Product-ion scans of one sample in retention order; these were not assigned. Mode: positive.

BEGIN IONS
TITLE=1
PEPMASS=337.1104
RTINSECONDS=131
335.3418 237
332.9042 389
319.1727 558
318.2666 829
317.3086 339
315.0930 999
307.3787 339
295.1293 440
289.1251 593
263.0036 576
251.0984 711
247.8728 542
235.0969 660
231.1917 542
229.8741 677
191.9866 694
179.8249 406
175.0817 677
166.9046 457
165.9930 660
142.0175 897
124.9341 626
END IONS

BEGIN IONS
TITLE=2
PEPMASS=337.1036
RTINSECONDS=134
337.1043 999
335.2210 84
335.1299 104
333.9104 34
326.2265 92
312.1740 63
296.8444 82
285.9319 92
275.9308 113
275.3361 89
273.8914 101
272.9238 140
266.0786 70
263.0484 46
252.9623 65
250.9624 72
237.0844 152
226.1201 87
225.1096 65
212.1791 111
201.0228 29
191.9229 92
188.2103 87
184.0044 87
173.0804 84
168.9911 84
159.0082 84
152.8965 104
END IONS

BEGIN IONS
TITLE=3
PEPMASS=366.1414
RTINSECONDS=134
366.1398 789
364.3924 543
363.7164 526
331.2245 666
326.2121 526
325.8635 561
313.2580 824
266.9462 806
234.9043 105
219.1413 421
211.9675 999
184.1016 719
132.9839 894
END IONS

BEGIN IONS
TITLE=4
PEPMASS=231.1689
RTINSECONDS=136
231.1721 999
229.2191 379
229.1542 255
229.0895 102
209.9899 255
174.9496 350
173.9664 255
170.0378 255
160.0035 292
155.1094 350
153.8947 233
147.1215 321
115.1338 109
115.1189 262
END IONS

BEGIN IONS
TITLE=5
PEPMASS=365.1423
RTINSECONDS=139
365.1371 999
363.0942 51
361.1588 55
350.2727 60
335.1482 74
321.8983 121
303.1150 66
295.9741 99
256.1570 35
230.9372 49
165.0888 68
113.9156 37
END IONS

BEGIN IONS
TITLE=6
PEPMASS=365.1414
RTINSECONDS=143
363.1555 655
358.2338 688
346.6953 639
346.1840 442
345.1220 409
344.0653 409
335.2180 557
330.8882 671
323.2501 606
314.2951 606
308.0841 590
307.8221 999
304.0032 606
300.1392 705
282.8210 508
271.0565 622
264.7334 344
258.1362 540
251.1363 491
250.1248 737
249.1405 311
245.0295 688
233.0749 705
215.2288 802
201.0965 508
191.0143 557
156.8973 655
156.0781 639
END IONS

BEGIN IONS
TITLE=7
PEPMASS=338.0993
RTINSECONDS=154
336.3224 666
336.2311 901
336.0851 548
331.6773 940
322.6735 999
313.1452 862
312.1949 529
306.1754 862
297.1496 392
295.1971 725
293.1080 568
249.9952 920
206.7893 725
200.8449 117
156.9892 862
117.8838 529
88.9032 196
END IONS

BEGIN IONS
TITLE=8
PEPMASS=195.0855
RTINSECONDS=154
195.0883 999
183.1981 388
176.9961 224
174.9631 246
164.0625 291
END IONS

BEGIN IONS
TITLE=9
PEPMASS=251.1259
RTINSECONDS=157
251.1247 999
249.1593 271
234.9901 243
216.9462 285
192.0500 285
115.9578 243
98.9715 243
END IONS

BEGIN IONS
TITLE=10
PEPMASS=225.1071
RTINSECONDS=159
225.1058 999
223.1316 274
223.0963 500
207.0931 198
204.9847 274
185.9808 356
182.9801 240
155.0354 287
141.0845 233
129.1063 116
123.9239 267
98.0095 363
END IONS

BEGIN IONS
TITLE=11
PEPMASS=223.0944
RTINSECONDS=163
223.0973 999
207.1012 204
193.8244 173
185.0505 163
182.9850 204
166.0875 199
151.0683 204
142.9627 153
123.1140 184
91.0535 260
END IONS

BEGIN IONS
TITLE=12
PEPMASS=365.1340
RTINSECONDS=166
365.1336 999
363.1390 143
341.2272 148
332.9758 143
323.1344 156
314.1494 174
311.0561 178
304.7314 235
262.7510 165
251.1228 178
237.7832 130
233.9135 143
198.1403 161
187.1438 122
140.9848 187
135.0390 182
END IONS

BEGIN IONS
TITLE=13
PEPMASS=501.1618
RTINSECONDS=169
498.1695 677
495.0381 542
425.2560 999
393.2002 626
377.6722 102
343.1237 660
333.1651 644
329.1086 847
319.1365 711
288.1270 660
281.1292 660
279.0507 423
267.1502 779
263.0128 863
242.1401 457
213.1456 508
205.0185 305
200.8478 305
196.9907 829
191.9062 542
185.0804 779
144.8730 440
138.0674 931
137.0496 576
122.8801 406
85.0609 203
END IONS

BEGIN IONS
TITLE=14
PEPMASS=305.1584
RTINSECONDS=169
303.0940 126
291.0908 199
290.9617 160
280.0390 325
272.1220 136
256.0071 155
252.3073 238
244.9885 189
240.0602 199
219.0528 267
203.1107 184
201.0622 262
194.1156 257
190.0853 218
157.1289 131
137.0584 999
122.0365 175
94.0424 179
END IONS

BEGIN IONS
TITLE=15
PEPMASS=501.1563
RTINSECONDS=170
501.1576 999
498.5527 82
487.9174 85
470.7534 75
464.8771 90
458.3131 97
457.5550 77
455.6836 122
448.0721 71
416.1491 78
413.0609 75
369.0545 73
368.1145 84
365.1343 70
357.1158 87
343.6630 120
303.0739 110
285.1420 73
263.0714 80
245.1370 90
243.1172 89
241.1389 70
195.0822 87
183.1498 71
181.0655 73
157.0868 77
140.0533 96
137.0606 124
END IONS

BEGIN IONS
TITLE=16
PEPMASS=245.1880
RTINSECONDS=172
245.1869 999
243.1455 331
239.0929 200
229.1380 350
227.9585 325
223.0805 312
207.1415 337
197.1319 200
188.9783 312
187.0842 212
183.1279 287
181.8642 100
162.0114 225
153.0885 300
135.0566 131
131.0447 343
103.0520 194
END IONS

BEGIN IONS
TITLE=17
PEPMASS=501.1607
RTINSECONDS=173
501.1567 999
499.2827 79
481.2479 50
480.4449 51
465.9969 47
439.1046 49
437.1257 45
433.5087 56
406.3965 42
372.0729 50
338.1060 42
307.1339 42
305.0272 45
286.1978 46
283.1519 106
281.1314 53
277.9645 43
269.0510 45
241.1345 52
219.0666 53
208.1051 46
201.1271 46
175.1156 55
141.8607 47
137.0542 40
129.1038 53
127.0966 58
110.0740 46
END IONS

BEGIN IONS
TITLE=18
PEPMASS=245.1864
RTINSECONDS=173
245.1832 999
231.1670 293
227.1417 146
225.1453 362
211.1316 637
209.1515 198
207.1014 353
205.0869 327
199.1757 370
198.1854 327
197.1205 646
191.1185 138
184.0475 362
182.9744 370
167.1101 344
162.1355 198
153.0934 336
132.1017 336
129.0676 388
98.9535 362
END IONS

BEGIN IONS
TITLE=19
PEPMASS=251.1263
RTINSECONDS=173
251.1237 999
249.1425 276
249.1103 340
235.0995 269
234.9927 227
210.1718 312
207.0498 432
184.9505 149
184.0556 475
170.9606 283
160.0766 227
158.0533 376
154.8667 376
105.0681 213
98.9753 283
END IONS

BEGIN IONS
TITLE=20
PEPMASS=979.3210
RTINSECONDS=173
915.1103 226
785.1705 365
783.1862 269
779.9534 356
760.6251 452
737.2366 452
723.2044 408
666.6495 417
660.5328 130
637.0961 365
598.1818 304
572.1502 339
563.1970 321
557.2564 313
519.1407 217
505.1283 191
504.7615 113
503.1218 356
502.1642 330
501.1556 999
498.1429 617
497.1749 252
481.2960 356
468.9921 200
465.1337 226
337.0674 365
316.9925 304
88.9482 182
END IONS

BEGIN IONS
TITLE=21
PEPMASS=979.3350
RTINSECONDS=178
895.6815 371
879.0685 389
856.7985 486
791.2493 336
781.1147 336
707.1874 486
645.0223 300
622.2968 539
589.0595 513
533.7304 407
507.1562 300
502.1484 292
501.1579 999
467.1701 371
461.4275 274
441.1836 371
418.3310 300
383.0909 310
374.8843 283
343.0312 310
329.0866 424
318.0846 398
309.0130 354
289.1411 274
277.1385 336
241.1157 354
173.9820 424
136.0725 380
END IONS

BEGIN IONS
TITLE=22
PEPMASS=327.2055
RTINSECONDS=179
325.1664 999
325.1242 681
321.8587 611
319.1257 611
313.1979 599
309.2092 611
308.1496 458
307.1616 411
303.0869 411
285.2669 905
267.2675 552
239.1542 470
233.1047 705
231.1306 494
215.1085 494
213.1658 435
213.1222 400
205.0897 564
199.1447 540
199.0717 423
197.0577 552
181.0570 447
152.9111 423
149.0568 411
137.0751 423
127.1123 376
126.0553 517
89.0552 400
END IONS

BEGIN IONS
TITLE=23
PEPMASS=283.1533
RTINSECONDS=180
283.1505 999
281.1354 461
267.1443 148
266.0686 171
265.1472 193
262.0033 155
252.1649 158
251.0830 184
250.1651 148
247.2431 145
246.9205 139
224.0117 158
221.1107 161
218.0934 161
216.2104 197
187.1657 135
186.1188 132
178.1628 164
178.0114 180
167.1151 145
165.1193 161
157.1562 145
155.0772 161
154.0503 164
149.0957 164
139.0302 132
135.1108 142
131.1061 168
END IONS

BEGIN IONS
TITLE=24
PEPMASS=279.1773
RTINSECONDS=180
277.2215 592
277.1113 666
272.0759 814
265.1344 721
260.9637 610
257.1547 925
245.1441 758
245.1161 629
241.1406 666
239.0219 666
237.2159 481
223.0922 980
219.0969 999
203.0595 407
197.9388 851
196.0670 555
188.0681 592
185.0803 407
173.0461 647
170.0197 684
167.0920 925
143.9927 814
136.0796 703
136.0540 462
127.0966 869
120.1528 629
120.0769 925
85.1141 888
END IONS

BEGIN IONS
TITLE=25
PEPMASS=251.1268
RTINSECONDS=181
251.1239 999
249.1129 72
249.0421 86
242.1891 85
234.0808 71
234.0352 67
217.1975 83
205.9997 83
205.1065 80
199.0883 64
199.0686 78
195.1287 78
193.0795 83
189.0846 69
183.0521 75
176.9320 69
156.1048 96
151.0730 96
144.0570 67
143.0625 64
143.0459 71
129.0990 71
127.0381 83
119.1142 88
116.0603 64
115.9604 91
109.1046 75
101.0651 66
END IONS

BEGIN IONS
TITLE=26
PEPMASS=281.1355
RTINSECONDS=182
281.1347 999
279.1199 423
265.1373 435
252.0729 397
251.1227 474
247.7528 512
245.1532 474
239.7452 423
237.1175 666
230.1630 602
225.0583 692
222.8096 371
221.0661 628
203.9252 410
201.1070 743
195.1788 410
189.0901 448
188.0924 525
187.1328 384
187.0756 474
182.0598 487
173.1323 833
170.0506 628
165.0935 423
163.1378 551
159.0304 500
142.0858 589
103.0511 756
END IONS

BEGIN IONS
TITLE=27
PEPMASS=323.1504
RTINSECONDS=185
321.0917 753
309.0345 676
307.1584 568
303.1219 461
296.2480 768
285.2760 522
283.2726 691
274.0891 738
240.1343 584
228.1328 492
212.0893 215
211.7908 691
209.0809 538
191.1846 907
186.1217 691
181.0518 999
173.9324 676
157.0965 722
148.0817 584
147.0058 138
120.0504 676
110.0592 584
101.8493 691
98.0705 538
97.0620 968
END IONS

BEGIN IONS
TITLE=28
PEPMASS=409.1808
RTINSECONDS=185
409.1813 999
407.2193 175
401.7197 196
387.2751 205
371.1983 171
365.0500 184
360.7012 179
351.0815 179
349.1710 175
300.0905 192
295.1220 248
289.0773 175
278.1657 162
265.1314 166
249.1401 196
249.1069 162
249.0679 218
247.0397 175
237.1059 171
233.0624 239
229.0507 188
223.0984 158
209.0728 192
184.0530 188
181.0626 192
157.0691 222
106.0230 188
91.0346 162
END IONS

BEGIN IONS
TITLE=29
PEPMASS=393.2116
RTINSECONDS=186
393.2086 999
391.1196 96
390.9661 90
377.1933 93
374.1342 93
338.1907 169
298.0874 123
293.0505 160
291.1557 102
288.1984 117
281.1363 105
277.0564 162
267.1807 132
262.1101 135
251.1235 90
233.0778 120
213.1517 84
209.0737 120
200.2364 111
196.1455 114
166.0879 81
165.0992 144
146.9939 160
123.0392 141
120.0901 171
98.9774 90
98.8547 147
96.8778 96
END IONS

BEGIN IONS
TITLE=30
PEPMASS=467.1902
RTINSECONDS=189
465.2676 796
456.7335 562
451.0894 452
449.1343 515
435.7710 593
433.1697 515
429.2516 671
426.2383 999
425.8357 999
419.8521 468
417.2379 515
311.1414 686
307.1223 749
295.0814 843
270.1626 484
267.1157 500
261.1090 749
240.0914 671
230.0702 655
209.0828 765
199.0918 593
181.0387 796
179.0171 734
154.1243 531
134.8752 500
123.0414 546
110.0676 500
95.0820 702
END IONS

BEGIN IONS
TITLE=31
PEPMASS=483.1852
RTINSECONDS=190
483.1880 999
481.2543 258
459.2260 211
393.0318 183
373.1653 178
351.1049 225
321.1212 220
307.1593 206
300.0327 188
299.0854 160
294.1595 174
281.1235 206
281.0901 160
267.1291 220
266.1216 206
251.0325 206
239.1306 174
235.1277 244
231.0589 206
222.1635 253
221.0909 164
213.1143 188
181.0428 235
166.0805 202
124.9966 225
122.0262 164
114.8398 291
101.0097 305
END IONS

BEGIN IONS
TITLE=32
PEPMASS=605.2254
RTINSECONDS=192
605.2206 999
603.2051 513
602.3078 321
579.9614 330
561.5598 339
532.3071 330
530.2610 382
507.2828 313
486.0502 582
379.2253 330
373.1107 400
365.1411 426
360.1800 321
355.0835 339
337.1043 313
325.2065 321
325.1563 452
307.1482 330
301.0914 417
267.1594 565
249.1403 313
242.0196 339
207.0959 417
182.0711 356
180.0998 504
152.0659 365
149.0935 313
80.9540 400
END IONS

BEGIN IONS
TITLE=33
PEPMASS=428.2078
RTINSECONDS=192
426.4476 338
426.2431 406
426.2050 338
426.1230 443
426.0655 999
425.8477 481
425.7697 315
425.4782 330
425.2811 338
425.2483 466
420.4678 451
410.2096 338
399.0953 330
394.2353 526
391.2376 346
373.2029 360
359.1118 353
289.0842 323
267.1480 346
251.1212 376
238.1246 315
233.1081 323
219.0973 406
217.1337 323
184.0693 481
165.0557 330
159.0284 353
123.0811 368
END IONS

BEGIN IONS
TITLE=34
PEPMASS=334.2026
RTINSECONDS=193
322.1086 945
321.0414 624
320.1006 714
314.2095 767
299.2252 714
298.1998 642
281.1724 606
264.9366 839
262.1965 731
247.1645 660
224.8048 714
222.0884 928
220.1351 731
219.1390 660
202.1076 749
202.0737 589
201.1298 606
199.1194 696
191.9722 839
173.1305 803
170.9188 999
167.0662 624
165.1193 785
165.0170 785
160.1355 820
149.0543 642
115.0143 874
78.0435 589
END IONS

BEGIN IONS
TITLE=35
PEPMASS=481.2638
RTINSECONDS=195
481.2632 999
475.5663 96
474.9155 96
465.9922 100
463.2036 88
440.0097 109
426.0728 115
418.4899 107
393.2235 107
391.1108 109
327.0822 88
320.0863 123
318.1237 92
316.0999 94
307.1127 100
301.1495 88
277.1353 100
276.0429 125
255.0683 100
240.1494 90
239.0665 94
196.8872 115
184.0716 115
163.0643 92
162.0670 113
142.0219 94
137.0577 130
124.0477 105
END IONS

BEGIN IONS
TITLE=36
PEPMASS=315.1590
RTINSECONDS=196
310.9334 122
297.1518 205
280.1414 143
279.1373 999
271.0983 120
265.1149 113
241.0868 191
237.0884 228
233.0925 201
228.0604 125
226.0923 115
225.0900 284
221.0900 115
218.9849 148
211.0721 339
205.0939 175
201.2145 138
195.0761 113
186.0835 143
161.0955 210
149.0570 108
127.8336 111
120.0803 210
115.0591 194
113.0081 129
111.0153 143
105.0327 251
91.0611 118
END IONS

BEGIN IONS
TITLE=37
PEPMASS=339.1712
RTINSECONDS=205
339.1727 561
337.1605 422
337.1050 999
336.9030 512
332.0907 520
327.6732 447
323.1628 398
322.1268 447
319.1167 382
307.0781 577
305.3506 341
305.1785 349
301.1809 438
297.1908 349
291.1588 349
277.1588 406
276.1226 341
262.0389 552
256.0327 487
249.1714 374
235.0934 341
214.9627 414
207.1157 349
171.1090 398
160.0943 333
135.0715 406
110.9777 349
107.0831 365
END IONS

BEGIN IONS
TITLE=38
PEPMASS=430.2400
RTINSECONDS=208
430.2392 999
428.2038 298
427.2412 202
397.0818 213
395.1566 303
373.2682 229
366.2224 244
358.2410 255
351.9064 250
351.1041 276
344.1683 250
305.1666 191
298.1904 255
291.7842 239
285.1451 244
283.0617 223
280.1326 223
268.1509 250
235.0845 207
230.1395 202
216.1464 234
216.1159 186
213.0993 223
207.1331 218
189.0688 260
181.0680 207
159.0676 308
127.1125 213
END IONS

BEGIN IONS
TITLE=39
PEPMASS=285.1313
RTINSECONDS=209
285.1290 999
283.1482 112
283.1013 78
267.1117 117
266.1464 81
257.2472 98
256.9312 109
249.1711 109
247.1613 95
243.2281 92
233.1897 92
227.1175 126
213.1076 73
209.1283 120
209.0276 109
207.2272 131
207.0954 109
190.0384 114
182.9527 78
181.0676 120
169.0452 123
161.1005 126
159.1159 140
143.1055 112
137.1333 123
127.1100 59
126.1044 106
122.0628 148
END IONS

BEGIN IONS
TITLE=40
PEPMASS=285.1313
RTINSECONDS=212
285.1305 999
283.1478 163
283.1144 69
267.2154 71
267.1634 67
264.8132 53
261.1884 75
245.1718 71
239.1107 55
231.0485 102
227.0572 100
225.1508 88
222.0881 79
215.1986 63
209.0762 77
206.1482 75
205.0779 104
197.8573 41
196.8925 77
190.1040 88
173.0197 61
172.1228 67
165.0909 63
141.0839 90
123.0828 110
113.0566 61
109.0630 102
99.0384 88
END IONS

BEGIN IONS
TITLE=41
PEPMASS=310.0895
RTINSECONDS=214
310.0875 999
308.1456 313
295.1882 313
294.1308 292
291.1855 489
290.1099 394
278.1235 321
273.1799 357
253.1075 306
241.0646 386
227.1205 306
223.1694 321
223.0148 313
206.9894 379
205.1209 299
205.0810 292
200.0726 343
199.1502 284
180.0833 343
177.1069 306
169.1202 321
167.0764 292
163.1151 350
155.1044 299
135.0448 379
125.0930 445
121.0686 343
118.9449 328
END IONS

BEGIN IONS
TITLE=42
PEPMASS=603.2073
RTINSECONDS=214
603.2092 999
600.3212 60
600.2042 63
593.9352 64
566.3145 61
490.2101 60
442.1591 79
410.1691 60
400.1416 82
391.1784 60
369.1534 60
363.1550 64
362.7720 75
339.1794 70
323.1816 67
318.1065 86
317.1275 66
309.1641 95
308.1572 70
266.1047 61
265.1056 66
235.0936 66
217.1219 67
201.1245 63
199.1253 67
189.7892 61
110.9757 101
105.0763 75
END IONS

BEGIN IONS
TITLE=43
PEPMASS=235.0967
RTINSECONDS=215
235.0936 258
233.1111 241
233.0726 276
218.0202 129
209.0596 241
205.0899 482
201.0934 999
197.0943 224
194.9541 405
193.0828 146
193.0413 491
173.0621 293
163.0748 301
160.0465 370
152.0314 129
147.1145 310
131.0493 112
129.0722 293
125.0586 344
121.0273 267
115.0571 301
109.0675 284
END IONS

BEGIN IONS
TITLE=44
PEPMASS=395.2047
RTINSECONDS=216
395.2060 999
393.1996 425
383.4698 190
383.3684 149
372.2423 178
345.1660 128
343.2274 132
298.1080 182
295.3685 161
275.1547 173
248.1203 132
233.0747 202
227.0580 186
225.1187 153
223.0510 186
221.0786 198
210.1143 186
207.0959 165
195.0960 149
190.0032 215
189.1290 161
167.0588 206
163.1028 186
157.1041 128
136.0798 190
123.0435 145
107.9418 210
99.0447 145
END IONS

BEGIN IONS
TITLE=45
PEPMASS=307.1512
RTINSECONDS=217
307.1507 999
305.1388 265
305.0867 169
291.1896 73
291.1489 71
289.1366 77
287.1585 96
264.9372 67
263.0745 63
244.9140 75
219.0708 108
216.0645 83
215.0914 131
213.8089 96
213.0790 69
211.0733 67
207.1073 106
205.0729 71
194.1408 73
163.1155 58
139.9613 77
135.1156 96
123.0744 100
121.0580 88
115.0764 100
115.0572 63
109.0592 136
94.0561 83
END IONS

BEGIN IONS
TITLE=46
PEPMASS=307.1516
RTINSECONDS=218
307.1503 999
305.1334 89
305.1007 79
291.1558 136
291.1116 72
288.1545 109
282.0983 81
281.1197 106
275.1151 123
247.1745 106
232.0337 67
229.1262 94
227.1001 96
227.0641 99
211.0907 131
196.0619 74
193.1631 79
191.1105 104
187.8366 141
180.9423 121
180.0278 81
176.0680 113
170.9999 84
151.0784 113
133.0782 163
117.0728 101
110.9779 91
97.0268 84
END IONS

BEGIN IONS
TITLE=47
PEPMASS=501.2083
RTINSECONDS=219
501.2082 999
499.3080 117
499.1887 558
499.0634 170
498.5744 200
498.1761 151
470.5586 121
433.4760 151
426.2421 162
406.2123 128
394.1009 128
371.2176 128
364.6738 117
341.1287 124
333.9434 140
317.1169 181
317.0815 177
309.1852 117
307.2284 177
297.1499 140
243.1355 136
241.1317 136
234.1363 117
231.1128 124
208.0335 132
122.9420 113
103.0743 155
103.0520 147
END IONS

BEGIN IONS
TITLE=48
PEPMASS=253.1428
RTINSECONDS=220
253.1397 999
251.2022 138
251.1170 138
251.0252 180
237.1887 75
227.0490 121
217.0985 222
215.0242 222
208.1110 171
200.1040 96
196.1426 113
192.0774 134
191.1627 217
181.1189 54
181.0493 92
151.0759 180
147.0831 163
136.0751 180
128.0680 222
123.0788 163
105.0691 134
99.0903 75
END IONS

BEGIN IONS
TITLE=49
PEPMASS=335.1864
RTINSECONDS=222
335.1818 999
333.2069 167
333.1727 163
333.1322 118
315.2088 135
309.0341 118
309.0026 126
302.1312 135
291.2739 90
273.1044 192
265.1603 200
259.0829 171
245.1441 106
243.1537 175
239.1234 184
235.1329 130
230.0787 147
224.8705 147
217.2506 167
207.0668 163
197.1303 155
179.1471 151
142.1595 126
136.9865 179
86.0162 192
END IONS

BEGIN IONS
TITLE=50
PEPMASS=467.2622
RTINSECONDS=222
467.2571 999
465.2714 212
465.2409 457
465.2083 229
465.0861 174
465.0217 199
464.9659 178
459.2412 190
437.6749 174
437.2128 178
416.6637 199
409.2217 224
406.2196 229
402.1142 203
394.1613 169
392.1113 237
371.0751 186
355.1429 207
325.0982 186
315.0780 178
311.0949 212
251.1135 169
221.0278 178
209.1140 199
205.1238 237
177.0593 241
107.0521 229
101.0573 212
END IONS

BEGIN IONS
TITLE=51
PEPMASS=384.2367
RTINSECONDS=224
384.2386 999
382.2198 43
368.2175 97
367.1565 108
366.0665 81
365.2216 97
350.3477 87
347.2030 87
347.1474 114
333.1439 135
329.0839 111
291.1252 141
288.1714 114
266.1471 89
258.0881 141
249.1435 119
244.8768 87
239.0132 138
238.1186 106
223.1432 89
222.2670 122
191.0638 103
184.0559 122
164.0881 43
146.1746 100
125.0542 127
117.8646 103
107.0895 133
END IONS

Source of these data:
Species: Homo sapiens
MS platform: maXis
Study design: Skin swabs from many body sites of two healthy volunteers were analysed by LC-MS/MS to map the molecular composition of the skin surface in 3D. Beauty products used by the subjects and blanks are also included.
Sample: material: skin swab; clinical group: healthy; extract: ethanol-water (1:1); method: electrospray ionization (positive), C18 reverse phase, maXis Impact
Title: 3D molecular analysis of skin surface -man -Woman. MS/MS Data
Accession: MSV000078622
